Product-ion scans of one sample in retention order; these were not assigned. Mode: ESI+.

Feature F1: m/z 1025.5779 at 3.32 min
Mz: [199.118,245.090,296.175,342.168,373.166,427.261,455.259,456.258,555.337,583.322,584.330,653.402,654.404,730.385,781.467,782.469,783.480,827.436,828.434,829.442,830.443,1025.572]
intensity: [5,6,3,7,6,3,13,6,4,32,14,9,6,4,44,22,5,100,44,13,4,38]

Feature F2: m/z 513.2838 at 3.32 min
Mz: [70.011,72.028,83.994,101.025,120.039,126.015,136.037,167.086,171.117,195.083,199.117,217.108,218.107,245.093,246.099,342.169,427.266,455.260,456.259,472.287,473.288,486.269]
intensity: [23,11,10,8,26,8,8,9,30,7,9,12,8,100,8,26,10,25,9,15,8,8]

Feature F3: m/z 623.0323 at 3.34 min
Mz: [289.925,331.939,351.947,393.959,413.968,415.964,455.980,457.976,475.986,477.984,478.977,540.003,541.006,558.016,559.017,623.032]
intensity: [4,9,6,15,11,12,16,6,20,34,4,81,9,30,4,100]

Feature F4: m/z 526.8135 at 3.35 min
Mz: [70.011,86.047,116.027,143.083,155.046,169.099,171.082,183.117,229.131,230.132,240.136,254.131,313.677,314.179,353.220,376.208,377.217,382.251,398.740,410.244,441.756,442.260]
intensity: [9,6,3,3,4,5,4,4,100,16,3,3,4,5,3,4,3,3,5,3,7,5]

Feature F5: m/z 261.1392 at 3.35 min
Mz: [91.005,98.928,101.905,103.009,105.024,112.991,114.000,116.944,119.915,120.040,131.009,134.957,137.935,152.973,176.976,182.976,185.965,188.114,194.988,200.987,215.001,215.961]
intensity: [4,100,12,6,7,4,4,58,4,60,4,32,4,9,5,6,10,18,6,6,5,5]

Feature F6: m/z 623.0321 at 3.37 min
Mz: [289.925,290.909,331.939,351.945,353.944,393.960,395.955,413.967,415.963,455.979,457.974,475.987,477.984,478.986,540.003,541.005,558.014,559.016,623.032]
intensity: [5,4,9,7,4,17,4,13,13,17,4,18,32,4,86,9,29,4,100]

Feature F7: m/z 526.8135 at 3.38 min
Mz: [70.012,86.046,127.046,143.081,155.046,169.102,171.079,183.074,183.120,226.133,229.131,230.133,313.676,314.182,327.678,342.188,398.740,410.242,441.753,442.259,523.338,526.818]
intensity: [14,18,5,5,8,6,7,4,6,4,100,18,10,7,6,5,5,6,7,5,6,5]

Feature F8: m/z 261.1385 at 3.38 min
Mz: [98.929,101.908,102.923,104.948,116.943,119.917,120.038,120.934,134.957,135.960,139.964,152.972,155.950,157.978,158.965,176.976,185.965,188.112,194.987,197.948,200.989,215.959]
intensity: [100,4,4,5,55,6,25,4,27,3,5,11,4,3,4,9,3,7,8,6,8,5]

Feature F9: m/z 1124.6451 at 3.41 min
Mz: [342.167,344.169,454.223,455.258,456.262,472.237,472.283,583.323,584.327,585.324,653.404,654.402,682.396,781.466,782.467,783.471,827.436,828.441,926.505,927.510,928.511,1124.644]
intensity: [10,8,4,13,5,10,4,38,16,4,8,4,5,47,23,6,10,6,100,50,16,51]

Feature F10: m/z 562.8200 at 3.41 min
Mz: [70.012,72.028,118.044,120.039,171.117,199.079,199.116,217.108,227.078,229.092,245.095,292.148,326.156,342.167,344.168,345.172,358.202,427.262,455.260,472.284,486.266,555.328]
intensity: [22,17,20,28,76,59,32,24,82,29,34,33,22,51,100,21,25,24,73,36,27,22]

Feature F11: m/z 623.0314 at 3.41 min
Mz: [289.926,331.938,351.948,393.961,413.966,415.964,455.980,457.978,475.987,477.983,540.003,541.006,558.013,623.032]
intensity: [5,7,7,15,9,12,13,5,16,29,77,10,27,100]

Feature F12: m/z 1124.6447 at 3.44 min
Mz: [342.170,344.164,455.258,456.259,472.230,472.284,486.258,583.322,584.325,653.404,682.394,781.464,782.472,783.463,827.441,828.440,880.544,926.505,927.510,928.509,929.520,1124.646]
intensity: [10,11,16,5,12,4,4,36,16,11,7,42,18,5,7,6,4,100,46,15,5,43]

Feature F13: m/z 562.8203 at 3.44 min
Mz: [70.012,118.047,171.117,195.084,199.080,199.115,214.115,217.105,227.077,229.094,230.090,245.102,247.104,292.148,342.166,344.169,345.165,358.201,427.257,455.261,472.285,555.323]
intensity: [23,17,84,19,40,44,19,20,48,21,22,42,21,21,44,100,25,19,17,62,32,35]

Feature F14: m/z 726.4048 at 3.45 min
Mz: [70.011,202.090,230.088,245.091,246.094,296.180,342.168,356.140,361.205,395.254,409.734,455.254,456.261,472.287,507.292,525.301,583.322,584.327,606.361,607.341,624.373,625.375]
intensity: [5,5,4,100,11,13,7,5,7,9,5,9,4,5,6,8,32,14,12,5,21,12]

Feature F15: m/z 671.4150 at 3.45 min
Mz: [70.011,98.013,120.040,126.013,197.099,199.117,217.108,245.107,246.105,279.146,280.159,342.168,343.164,360.178,361.168,376.211,377.214,473.268,474.274,475.276,476.274,593.640]
intensity: [3,4,7,4,3,5,12,11,4,7,3,10,4,8,3,21,12,100,36,5,3,3]

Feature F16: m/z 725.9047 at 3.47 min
Mz: [70.011,185.064,197.100,230.088,245.092,246.094,296.179,337.090,342.172,355.145,395.250,455.260,486.269,508.276,525.301,555.332,583.326,584.330,606.359,607.361,624.375,625.374]
intensity: [8,5,5,11,100,13,13,8,6,5,7,13,5,5,13,5,26,7,8,7,13,6]

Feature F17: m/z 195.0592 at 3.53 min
Mz: [70.904,71.900,72.885,88.902,90.900,98.927,108.913,110.027,111.011,116.942,123.003,132.918,134.032,138.028,139.030,141.920,142.917,146.938,150.931,155.938,168.949,195.059]
intensity: [7,5,4,5,12,5,5,32,5,5,15,60,5,100,8,4,9,4,50,8,9,17]

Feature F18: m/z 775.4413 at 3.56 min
Mz: [169.101,197.097,199.081,227.078,229.096,247.107,296.181,342.165,344.168,345.169,395.256,409.196,426.231,455.256,472.241,508.279,525.295,583.323,584.329,606.358,624.372,625.371]
intensity: [8,7,8,25,6,7,15,7,100,11,8,7,6,10,6,9,20,31,13,12,26,12]

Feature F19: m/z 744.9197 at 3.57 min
Mz: [70.011,169.102,170.104,197.100,229.130,230.133,338.122,409.197,410.202,437.196,438.200,467.262,508.273,530.296,550.285,551.285,607.306,624.875,625.383,686.398,687.412,711.392]
intensity: [7,58,8,11,100,15,30,38,14,60,19,5,5,6,28,6,12,7,8,6,5,7]

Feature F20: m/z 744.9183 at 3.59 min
Mz: [70.010,169.101,170.105,197.099,229.129,230.134,292.118,310.123,310.190,338.121,339.118,409.198,410.205,437.195,438.199,523.336,526.811,550.283,551.283,624.877,625.883,626.379]
intensity: [10,59,6,9,100,14,5,7,6,42,6,35,14,63,21,5,5,14,5,14,7,5]

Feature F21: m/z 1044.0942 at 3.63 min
Mz: [148.021,245.090,246.096,308.179,342.166,355.148,356.144,373.159,455.259,472.285,555.329,583.321,584.327,638.357,730.375,764.439,827.436,828.441,829.431,926.509,1032.613,1033.631]
intensity: [3,100,12,3,4,5,3,7,7,4,5,23,13,4,3,4,35,23,4,5,4,3]

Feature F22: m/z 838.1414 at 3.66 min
Mz: [245.092,246.092,247.093,314.170,340.149,342.166,425.248,453.246,455.254,472.288,486.273,522.259,540.279,583.326,584.324,636.342,638.353,639.344,653.363,682.384,827.426,828.435]
intensity: [100,11,5,5,11,7,4,12,12,5,6,6,5,33,14,5,6,5,20,5,17,6]

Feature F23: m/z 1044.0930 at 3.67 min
Mz: [200.106,245.090,246.094,342.160,343.174,355.141,373.159,396.249,455.258,472.285,555.324,583.323,584.321,638.349,682.389,827.436,828.435,829.429,865.481,933.547,1032.625,1033.624]
intensity: [5,100,7,5,5,3,4,3,4,6,4,25,10,4,6,42,16,6,4,3,4,4]

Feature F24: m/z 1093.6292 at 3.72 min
Mz: [199.081,227.080,230.093,326.155,337.094,344.168,345.171,454.223,455.259,472.238,473.269,583.320,584.329,585.324,682.395,865.483,909.483,926.506,927.511,928.508,1025.585,1033.623]
intensity: [4,17,3,7,3,100,18,5,6,7,4,14,7,6,3,7,4,46,20,10,7,4]

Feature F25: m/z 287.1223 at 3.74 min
Mz: [98.927,110.027,116.944,147.082,174.983,175.989,247.068]
intensity: [6,11,7,8,100,15,6]

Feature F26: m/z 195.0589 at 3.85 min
Mz: [66.975,72.885,83.011,90.899,107.004,108.998,110.027,111.013,116.944,123.002,132.920,138.028,139.031,142.920,150.933,173.955,195.059]
intensity: [5,10,7,8,7,9,20,6,6,12,20,100,10,12,24,5,35]

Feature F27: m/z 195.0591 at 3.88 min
Mz: [70.904,72.883,83.008,90.900,98.015,98.930,100.897,108.996,110.028,118.903,123.000,129.959,132.920,132.979,136.060,138.028,139.031,142.919,150.933,168.948,173.952,195.059]
intensity: [6,13,12,15,4,9,8,6,23,4,13,4,41,5,4,100,11,7,31,4,5,20]

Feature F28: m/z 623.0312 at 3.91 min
Mz: [289.924,331.939,351.947,393.962,395.958,413.967,415.963,455.980,457.982,475.987,477.984,478.983,540.003,541.005,558.015,559.017,623.032]
intensity: [4,7,5,13,4,13,11,15,5,17,31,4,81,9,27,4,100]

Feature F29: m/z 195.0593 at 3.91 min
Mz: [70.903,72.886,80.995,90.897,100.896,107.005,108.997,110.028,119.006,123.000,132.919,134.878,138.028,142.916,148.936,150.933,168.951,195.060]
intensity: [11,6,6,14,7,5,7,23,5,17,32,5,100,12,5,43,6,29]

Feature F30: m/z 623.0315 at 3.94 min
Mz: [269.915,289.926,331.939,351.947,393.960,411.974,413.967,415.963,455.980,457.974,475.986,477.983,540.002,541.003,558.014,623.031]
intensity: [4,5,10,7,17,4,12,12,16,6,18,37,90,9,32,100]

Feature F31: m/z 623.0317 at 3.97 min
Mz: [289.926,331.938,351.947,353.941,393.960,413.968,415.964,455.980,457.976,475.987,477.982,540.004,541.004,558.014,623.032]
intensity: [5,7,6,4,17,10,12,14,6,18,34,82,10,27,100]

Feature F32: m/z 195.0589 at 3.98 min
Mz: [68.990,98.930,101.903,108.994,110.028,123.002,132.920,135.003,138.028,139.033,148.936,150.933,155.941,173.955,195.059]
intensity: [6,5,7,5,15,12,26,5,100,9,5,24,6,6,29]

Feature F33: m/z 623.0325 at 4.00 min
Mz: [289.927,331.941,351.949,353.944,393.961,413.967,415.964,455.982,457.978,475.989,477.984,540.004,541.005,558.014,623.033]
intensity: [6,8,9,5,16,11,13,18,5,20,30,84,11,33,100]

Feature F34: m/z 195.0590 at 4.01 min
Mz: [72.883,90.900,101.901,110.028,111.014,111.939,123.001,132.921,135.007,138.029,139.034,142.917,148.936,150.933,195.059]
intensity: [9,6,6,29,5,6,18,27,5,100,7,5,5,21,26]

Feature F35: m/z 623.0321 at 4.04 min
Mz: [289.924,331.939,351.945,353.941,393.961,395.958,413.966,415.965,455.978,457.978,475.987,477.983,540.003,541.007,558.015,559.015,623.032]
intensity: [6,9,5,5,18,3,13,8,16,4,18,31,77,9,27,4,100]

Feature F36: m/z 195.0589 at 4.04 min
Mz: [70.904,83.009,90.901,98.928,100.896,101.901,110.027,123.000,129.954,132.919,138.027,139.030,142.916,148.939,150.933,173.951,195.058]
intensity: [6,6,11,6,9,6,12,13,5,29,100,7,16,11,20,5,32]

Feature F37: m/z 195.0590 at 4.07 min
Mz: [70.905,72.882,83.011,90.898,108.995,110.026,123.002,132.920,138.028,139.028,142.919,150.933,195.059]
intensity: [8,5,6,12,7,15,17,38,100,5,6,41,22]

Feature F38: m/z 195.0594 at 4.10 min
Mz: [68.991,70.010,70.903,72.884,83.009,90.902,95.001,98.929,100.900,110.027,123.002,132.920,135.004,138.028,139.030,142.916,150.933,168.946,173.956,195.060]
intensity: [5,5,5,14,6,7,5,8,4,20,14,23,5,100,11,9,27,6,6,27]

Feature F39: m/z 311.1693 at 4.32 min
Mz: [83.039,98.929,104.988,107.004,107.045,107.921,111.001,125.019,149.024,152.955,153.020,163.079,170.927,181.089,191.079,192.077,209.090,210.093,219.077,237.088]
intensity: [2,3,3,3,2,2,13,5,3,2,24,3,2,3,16,3,100,14,3,10]

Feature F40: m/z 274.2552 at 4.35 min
Mz: [88.028,98.926,102.045,106.041,172.923,212.983,230.222,256.242,257.248,274.255]
intensity: [5,5,4,6,2,2,5,18,4,100]

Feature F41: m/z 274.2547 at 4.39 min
Mz: [88.025,98.929,102.043,106.040,116.943,123.037,134.961,149.039,152.972,172.909,256.241,274.255]
intensity: [6,10,3,11,5,3,3,4,3,4,14,100]

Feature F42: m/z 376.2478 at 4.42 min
Mz: [149.025,180.930,208.119,209.102,210.108,218.099,219.090,234.933,274.176,275.161,292.185,293.172,294.169,302.123,302.169,303.172,304.172,358.235,359.246,376.247]
intensity: [6,2,3,17,3,10,3,4,3,6,27,15,4,3,30,7,3,4,2,100]

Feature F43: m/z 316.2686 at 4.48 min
Mz: [66.999,81.018,93.020,95.039,97.053,98.930,104.989,109.055,133.062,135.080,141.091,147.083,149.024,150.030,155.103,176.956,181.013,183.148,194.971,252.948,263.216,292.972]
intensity: [9,6,6,27,8,21,34,10,8,7,9,6,100,8,6,8,6,6,8,6,7,9]

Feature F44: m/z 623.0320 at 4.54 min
Mz: [291.921,331.941,351.947,373.951,393.960,413.968,415.964,455.981,457.975,475.987,477.983,540.003,541.005,558.014,623.032]
intensity: [3,7,6,3,14,9,10,12,4,15,26,76,9,31,100]

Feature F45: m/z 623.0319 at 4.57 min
Mz: [289.926,331.940,333.935,351.946,353.943,371.954,373.953,393.961,413.967,415.966,455.980,475.987,477.983,478.984,540.003,541.004,558.013,559.015,623.034]
intensity: [6,9,4,7,5,4,5,19,12,16,16,20,35,4,86,13,28,4,100]

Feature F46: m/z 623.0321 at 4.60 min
Mz: [287.930,289.923,331.939,351.947,353.940,393.961,395.955,413.968,415.965,455.980,457.976,475.989,477.983,540.003,541.007,558.013,559.017,623.032]
intensity: [4,7,11,6,4,17,4,10,12,14,5,20,33,82,7,30,5,100]

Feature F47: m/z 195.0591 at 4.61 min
Mz: [110.027,120.986,123.001,132.919,138.028,139.030,142.915,149.028,150.932,154.040,155.944,195.059]
intensity: [15,7,7,17,100,10,13,6,30,5,5,16]

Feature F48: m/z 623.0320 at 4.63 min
Mz: [289.926,331.939,351.947,353.942,373.953,393.961,395.957,413.967,415.962,455.979,457.975,475.988,477.982,478.981,540.003,541.005,558.013,559.018,623.032]
intensity: [5,10,8,6,4,19,5,13,12,13,5,19,36,4,84,11,30,4,100]

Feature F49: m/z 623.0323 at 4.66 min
Mz: [269.917,289.931,291.921,331.940,351.943,353.940,393.959,413.966,415.964,455.980,457.977,475.984,477.983,540.003,541.005,558.015,559.014,623.031]
intensity: [4,4,4,10,5,5,18,10,12,14,5,17,33,80,11,30,4,100]

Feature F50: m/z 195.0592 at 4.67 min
Mz: [70.902,83.008,90.899,95.001,110.027,123.001,129.956,132.919,133.919,138.029,142.914,149.936,150.933,168.943,195.062]
intensity: [5,8,5,19,26,14,6,26,6,100,6,8,19,10,18]

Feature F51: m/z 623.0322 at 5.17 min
Mz: [287.931,289.925,331.940,351.946,373.952,393.960,395.955,413.966,415.963,455.981,457.980,475.988,477.984,540.003,541.010,558.013,623.031]
intensity: [4,5,8,7,4,12,5,12,14,14,6,19,30,91,11,32,100]

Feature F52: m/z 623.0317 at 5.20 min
Mz: [289.927,331.936,351.946,353.941,393.960,413.968,415.963,455.980,457.979,475.991,477.984,540.002,541.003,558.014,559.015,623.032]
intensity: [4,6,6,4,16,9,9,14,6,18,28,88,9,32,5,100]

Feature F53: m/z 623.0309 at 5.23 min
Mz: [269.916,289.927,291.919,331.939,351.947,353.942,373.953,393.960,413.968,415.963,455.979,457.978,475.987,477.984,478.979,540.001,541.005,558.015,602.023,623.033]
intensity: [5,5,4,9,5,6,4,16,14,10,15,5,16,37,5,88,13,33,5,100]

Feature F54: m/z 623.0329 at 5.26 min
Mz: [289.926,329.943,331.939,351.947,353.940,393.959,395.956,411.969,413.968,415.965,455.979,475.986,477.985,540.003,541.004,558.016,559.017,623.032]
intensity: [8,6,12,9,5,21,5,4,11,17,21,22,42,100,13,39,6,100]

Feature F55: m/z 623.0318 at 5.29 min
Mz: [289.923,291.916,331.937,333.932,351.946,353.940,393.959,413.968,415.966,455.978,457.976,475.986,477.981,540.003,541.007,558.013,559.016,623.032]
intensity: [8,5,12,4,8,6,16,10,12,19,5,18,34,85,10,28,4,100]

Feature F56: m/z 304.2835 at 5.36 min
Mz: [58.008,91.006,92.009,212.211,213.214,228.208,304.283]
intensity: [3,100,3,77,10,8,53]

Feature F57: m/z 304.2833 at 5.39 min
Mz: [91.006,92.011,164.893,212.210,213.215,304.284]
intensity: [100,6,4,77,7,65]

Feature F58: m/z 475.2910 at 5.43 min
Mz: [128.912,147.082,228.958,251.024,252.028,307.093,308.093,363.160,364.164,419.228,420.235]
intensity: [10,4,11,88,8,100,9,62,21,6,6]

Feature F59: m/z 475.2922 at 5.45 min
Mz: [104.948,147.080,174.985,228.958,231.053,251.025,252.029,307.093,308.096,309.097,363.160,364.160,365.165,419.231,473.339,475.292]
intensity: [5,4,3,5,3,82,10,99,17,10,100,21,7,11,12,4]

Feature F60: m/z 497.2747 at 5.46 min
Mz: [104.945,186.964,385.147,441.214,442.210,497.275]
intensity: [6,5,5,27,10,100]

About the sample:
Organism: Bacteroides vulgatus
MS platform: impact HD
Sample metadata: medium: diluted BHI; setting: anaerobic; treatment: no supplement (control); extract: 50% methanol-water; time: 48 h; strain: ATCC 8482
Dataset: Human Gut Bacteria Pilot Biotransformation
